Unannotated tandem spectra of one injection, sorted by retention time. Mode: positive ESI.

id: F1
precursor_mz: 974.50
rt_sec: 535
mzs: [806.2955,946.5977,946.9222,950.9331,951.2547,951.5021,951.5870,951.9203,952.2507,952.6066,952.9307,953.2557,953.5746,953.9075,956.5747,956.9269,957.2495,957.5667,957.9353,960.5978,961.6011,962.6091,964.4538,965.4534,965.9221,966.2785,971.3851,972.3823]
intensities: [6,8,6,6,7,13,8,14,11,12,8,6,6,6,6,7,5,9,6,7,9,7,7,6,8,6,100,71]

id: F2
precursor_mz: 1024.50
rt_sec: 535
mzs: [989.2769,989.6122,1001.6031,1002.2467,1003.5944,1004.2837,1006.6121,1006.9756,1008.5737,1009.3381,1009.6100,1010.3373,1011.3229,1011.5952,1014.6010,1015.2784,1015.4039,1016.3861,1016.6068,1017.6077,1018.6074,1019.6102,1019.9285,1020.2977,1020.6301,1020.9491,1021.2982,1021.9404]
intensities: [27,27,40,24,24,23,32,26,23,77,23,68,32,24,25,23,38,28,31,30,100,59,22,28,33,25,22,23]

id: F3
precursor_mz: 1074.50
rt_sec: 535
mzs: [1045.5972,1053.0164,1053.2739,1053.5217,1053.7611,1054.3018,1054.6313,1059.2957,1062.6294,1063.0157,1063.2721,1063.5237,1063.6378,1063.7728,1064.0238,1064.2845,1064.5474,1066.9647,1067.3081,1067.5682,1067.8103,1068.0552,1068.2998,1068.5891,1069.0171,1069.5952,1070.6318,1072.7681]
intensities: [16,27,38,29,14,21,15,15,64,31,60,68,39,45,33,23,14,14,35,100,26,31,19,55,17,26,14,22]

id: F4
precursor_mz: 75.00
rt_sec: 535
mzs: [53.0018,53.0400,56.0498,59.0516,60.0466,60.0802,61.0397,69.0449,72.0440,72.0834]
intensities: [11,7,5,100,14,7,15,23,4,5]

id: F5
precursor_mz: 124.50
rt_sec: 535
mzs: [55.0550,58.0658,59.0490,59.0719,65.0390,70.0666,72.0798,73.0633,77.0392,83.0598,84.0466,84.0802,84.9597,90.0551,91.0555,93.0613,97.0623,100.0721,104.0692,107.0831,108.0775,109.0124,114.0904,115.0537,118.0853,119.0881,121.0300,122.0980]
intensities: [7,57,18,14,10,4,15,18,5,5,7,10,5,4,8,5,6,7,4,4,5,5,8,8,100,10,8,8]

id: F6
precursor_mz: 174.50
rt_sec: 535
mzs: [59.0488,70.0651,84.0802,84.9596,91.0540,103.0427,107.0476,115.0530,118.0871,129.0690,133.0621,135.0425,135.1005,137.0696,141.9599,143.1187,149.0234,150.0384,156.0750,158.0912,160.0972,162.0519,162.1111,163.0377,163.1183,170.0960,171.1033,172.1156]
intensities: [17,23,16,41,16,17,19,36,33,22,21,53,18,18,17,17,62,19,17,30,35,38,100,41,29,28,27,26]

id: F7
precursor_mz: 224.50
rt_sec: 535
mzs: [77.0392,91.0549,93.0719,119.0522,129.0695,130.0322,141.0093,143.0813,145.1017,146.0627,149.0233,155.0756,159.0662,159.0947,165.0553,179.0720,188.0728,193.0875,201.0489,201.1073,205.0997,205.1630,209.1597,212.1194,217.1033,219.0605,219.1787,220.1848]
intensities: [17,18,23,15,15,22,25,16,18,21,100,16,31,33,38,33,34,30,27,30,18,80,18,19,29,54,20,27]

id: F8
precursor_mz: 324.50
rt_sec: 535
mzs: [89.0586,112.8962,114.8910,120.0794,133.0849,155.0950,177.1121,197.9265,198.0707,199.1638,211.0800,221.1398,241.0955,256.0931,263.2320,279.1605,283.1068,301.1329,302.1204,303.0735,305.1072,309.1960,316.1788,317.1097,317.1626,318.1959,322.1277,322.2211]
intensities: [68,32,22,25,63,37,39,40,23,49,23,24,52,61,31,27,61,100,43,21,26,24,22,42,22,44,22,24]

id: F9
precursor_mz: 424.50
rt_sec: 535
mzs: [87.0450,89.0609,131.0733,133.0868,149.0237,155.0742,177.1120,185.1162,207.0325,219.1232,221.0853,261.1351,295.1107,341.0138,399.2571,401.1945,404.2357,404.7430,405.2286,409.1829,411.2557,412.7498,413.2490,414.2574,415.2568,419.1978,419.2927,421.2468]
intensities: [33,56,22,100,21,22,34,17,18,19,19,18,17,22,46,25,69,25,30,51,18,67,52,17,42,18,17,66]

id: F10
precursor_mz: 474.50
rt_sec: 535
mzs: [89.0600,133.0879,147.0679,177.1155,207.0371,221.0863,281.0536,341.0223,342.0215,343.0172,369.1340,429.0960,430.0966,431.0903,443.2910,444.3064,445.1239,446.1250,447.1301,451.1932,453.2130,457.2727,459.1771,459.2876,461.3212,462.1390,463.2616,465.2762]
intensities: [28,52,24,24,33,30,26,100,35,30,30,69,30,21,79,28,96,64,27,20,22,22,21,22,21,22,23,33]

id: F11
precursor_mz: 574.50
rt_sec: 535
mzs: [89.0596,133.0852,177.1089,419.2260,542.2863,542.7878,543.2955,545.3132,545.8279,547.3372,550.7982,551.3026,553.2761,553.8323,554.3323,555.2788,560.3292,561.2673,561.7670,562.2646,562.3499,563.3428,564.3535,565.2904,565.3694,567.3231,568.3160,569.3077]
intensities: [42,62,38,23,56,29,42,33,22,34,19,31,31,54,36,49,45,48,26,20,47,21,100,25,29,29,26,50]

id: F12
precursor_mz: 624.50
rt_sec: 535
mzs: [133.0837,177.1097,221.0838,355.0708,356.0720,357.0659,587.3284,591.3647,592.3624,604.2678,604.3605,605.3577,606.3578,606.8675,607.3494,608.3867,609.3040,609.3889,610.1838,611.1862,611.3022,612.1832,613.1810,613.3320,614.1727,614.3640,617.3533,618.3831]
intensities: [19,14,17,61,20,16,20,29,20,16,47,23,31,16,21,100,15,29,88,76,19,68,23,27,14,32,17,17]

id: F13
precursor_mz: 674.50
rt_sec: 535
mzs: [120.0821,133.0876,177.1136,253.1214,254.1238,382.1738,497.2031,610.7527,611.2529,612.2432,635.3857,652.4171,653.4167,654.2692,654.4095,655.2671,657.3695,663.2738,663.7745,664.2803,669.3192]
intensities: [76,29,22,83,19,17,24,46,56,18,23,72,24,19,12,13,26,100,74,42,22]

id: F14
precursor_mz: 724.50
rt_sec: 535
mzs: [133.0863,177.1127,701.3965,702.3975,713.3386,717.3702,718.3747,719.3860,720.3918]
intensities: [7,5,16,6,11,100,35,24,9]

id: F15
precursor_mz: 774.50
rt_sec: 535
mzs: [757.3639,758.3648,759.3627,761.3931,762.3984,763.4054,764.4169]
intensities: [21,8,4,100,39,23,7]

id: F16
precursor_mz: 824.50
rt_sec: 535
mzs: [801.3923,802.3925,803.3948,804.4005,807.4673,808.4741,821.4950,824.4896]
intensities: [100,42,19,6,12,8,4,38]

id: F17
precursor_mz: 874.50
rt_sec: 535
mzs: [675.2339,692.2586,693.2673,850.5366,851.5266,852.5208,853.0266,853.2720,853.5232,854.2282,856.5176,857.0307,857.3406,858.3400,858.8501,859.3443,860.1805,863.2399,863.5414,863.8680,864.0367,868.5174,869.5212,870.0015,872.2061,872.5288,872.8790,874.5122]
intensities: [6,13,7,11,6,9,7,7,14,8,7,6,100,48,7,19,6,7,7,6,6,12,11,6,8,14,10,9]

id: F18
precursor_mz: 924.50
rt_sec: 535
mzs: [900.5513,900.8939,904.4705,904.5336,905.5601,906.1936,906.5623,906.8645,907.5533,909.2418,909.5621,909.8977,910.2417,910.5651,911.5330,913.5654,914.2217,914.5585,914.9001,915.2351,915.5681,915.9001,916.2462,916.5456,919.2471,919.5745,920.2380,920.5716]
intensities: [49,54,54,44,74,49,77,44,48,49,86,79,69,94,56,42,56,59,52,93,100,48,47,43,43,55,51,52]

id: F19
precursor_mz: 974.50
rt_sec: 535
mzs: [807.2877,946.5818,947.2642,950.9171,951.2501,951.4780,951.9174,952.2631,952.5940,952.9199,956.2550,956.5851,957.2664,957.5710,957.8859,958.5710,959.5490,960.2543,960.5850,960.9351,961.1049,961.5820,964.5819,966.9223,967.5747,969.5920,971.3838,972.3816]
intensities: [7,10,7,5,7,9,9,15,8,10,5,8,7,16,5,6,10,5,9,6,5,11,7,5,6,6,100,67]

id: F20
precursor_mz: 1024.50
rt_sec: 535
mzs: [983.6097,989.2767,989.6199,994.2892,996.9467,1001.5829,1002.6036,1002.9377,1003.2639,1003.5742,1007.5995,1009.1205,1009.3105,1010.3174,1011.3380,1012.2631,1013.5400,1015.0062,1015.4120,1016.2745,1016.6039,1017.2654,1017.6078,1018.2897,1018.6127,1019.6199,1020.6344,1021.6142]
intensities: [27,28,32,26,23,33,26,38,25,30,23,24,76,42,30,25,29,23,32,31,24,28,34,24,100,61,32,38]

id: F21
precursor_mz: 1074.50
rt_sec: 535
mzs: [1053.0233,1053.2710,1053.5259,1053.7745,1054.0157,1054.2974,1054.6096,1062.6292,1063.0258,1063.2791,1063.5272,1063.6383,1063.7644,1064.0192,1064.2783,1064.6360,1067.0469,1067.3042,1067.5669,1067.8052,1068.0521,1068.2865,1068.5999,1069.0077,1069.6042,1070.4298,1071.4465,1072.4301]
intensities: [32,19,26,14,14,15,11,64,22,31,35,29,35,20,14,19,12,23,100,21,23,11,37,12,22,12,11,12]

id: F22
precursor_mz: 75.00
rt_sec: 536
mzs: [51.0188,53.0012,53.0354,55.0537,58.0257,58.8709,59.0495,60.0471,60.0836,61.0362,69.0416,70.0614,72.0795]
intensities: [4,9,7,5,6,6,100,6,6,13,8,12,6]

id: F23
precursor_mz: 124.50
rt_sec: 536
mzs: [56.0511,58.0656,59.0501,59.0729,65.0383,70.0647,72.0814,73.0646,77.0384,84.0450,84.0788,85.0798,91.0564,93.0444,106.0674,107.0716,108.0827,109.0124,114.0920,118.0857,119.0891,121.0292,121.0913,122.0955]
intensities: [5,75,13,29,9,5,9,11,6,6,6,7,8,4,5,6,6,5,6,100,6,10,5,6]

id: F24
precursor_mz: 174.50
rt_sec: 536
mzs: [59.0504,73.0646,79.0556,84.9609,91.0546,103.0453,107.0524,115.0577,118.0868,130.0629,133.0662,133.0987,134.0639,135.0432,135.0964,149.0243,152.1449,155.1077,157.0878,158.0974,159.1013,162.0567,162.1138,163.0429,163.1222,164.1223,170.0999,171.1092]
intensities: [19,22,24,19,39,23,26,22,23,29,35,20,21,55,19,68,17,23,23,33,22,51,100,55,23,18,24,28]

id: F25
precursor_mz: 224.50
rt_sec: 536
mzs: [77.0378,91.0543,93.0705,118.0680,121.0642,129.0686,130.0636,132.0824,141.0098,144.0822,145.1010,146.0606,149.0234,159.0711,159.0938,165.0556,170.0607,177.0539,179.0697,188.0706,189.0720,193.0874,201.0471,201.1042,205.1603,207.1712,219.0568,220.1796]
intensities: [27,30,36,22,19,20,19,22,34,18,23,32,95,39,50,73,22,22,20,63,22,29,37,31,100,18,68,28]

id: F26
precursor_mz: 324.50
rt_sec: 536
mzs: [89.0603,96.9553,111.1163,112.8954,120.0803,121.0643,131.0853,133.0860,174.9898,177.1113,179.1039,199.1694,229.1061,239.1414,241.0944,255.1152,256.0964,283.1046,283.1783,301.1297,302.1024,305.1279,311.1424,311.2025,315.1465,315.1839,317.1129,321.1292]
intensities: [69,17,19,19,44,25,19,61,20,32,18,27,18,17,22,17,20,36,17,100,23,17,18,20,24,22,41,24]

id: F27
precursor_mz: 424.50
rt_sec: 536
mzs: [69.0326,87.0428,89.0589,133.0860,155.0700,177.1118,219.1254,221.0846,221.1307,263.1492,305.1570,349.1824,399.2583,401.1976,404.2370,404.7353,405.2378,409.1848,411.2195,412.7450,413.2475,414.2684,415.2485,416.2792,419.2134,421.2585,421.7583,422.2544]
intensities: [14,17,61,77,20,32,14,13,14,14,15,18,19,22,100,43,25,23,14,95,63,21,21,15,16,52,32,14]

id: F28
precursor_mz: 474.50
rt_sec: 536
mzs: [89.0587,133.0847,147.0656,221.0844,281.0558,341.0185,342.0162,343.0252,371.1314,423.2452,429.0847,430.0892,443.2859,444.2852,445.1201,446.1250,447.1219,451.2042,453.2184,455.2278,457.2673,458.2818,459.2768,462.1550,463.1601,465.1445,465.2680,466.2936]
intensities: [30,54,26,22,19,100,50,18,18,27,69,26,61,20,87,26,27,18,26,18,40,19,24,20,18,21,44,20]

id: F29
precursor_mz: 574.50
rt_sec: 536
mzs: [89.0584,133.0859,177.1123,542.2787,542.7860,543.3063,545.3131,545.8171,547.3295,550.7960,553.2491,553.8271,554.3259,555.2832,561.2543,561.7679,562.3370,562.8550,563.3583,564.3594,565.3624,566.3359,567.3390,567.8221,569.3069,570.3412,571.3286,572.3734]
intensities: [50,97,36,82,37,38,40,33,41,35,49,83,54,31,44,32,74,29,41,100,28,42,57,27,68,33,33,35]

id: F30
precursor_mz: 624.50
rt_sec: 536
mzs: [133.0858,177.1124,221.0829,281.0505,355.0685,356.0735,357.0724,587.3261,591.3629,599.3783,601.3565,604.3566,605.3760,606.3457,607.2179,607.3616,608.3864,609.3828,610.1791,611.1808,612.1753,613.3432,614.1796,614.3828,614.7503,615.3801,619.3889,622.3649]
intensities: [23,14,14,21,54,25,16,36,24,26,13,61,15,22,14,22,100,31,77,64,51,33,31,19,14,18,18,18]

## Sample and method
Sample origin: Homo sapiens
Instrument: TripleTOF 5600+
Clinical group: NASH with hepatocellular carcinoma
Material: serum
Method: SWATH positive mode
Dataset: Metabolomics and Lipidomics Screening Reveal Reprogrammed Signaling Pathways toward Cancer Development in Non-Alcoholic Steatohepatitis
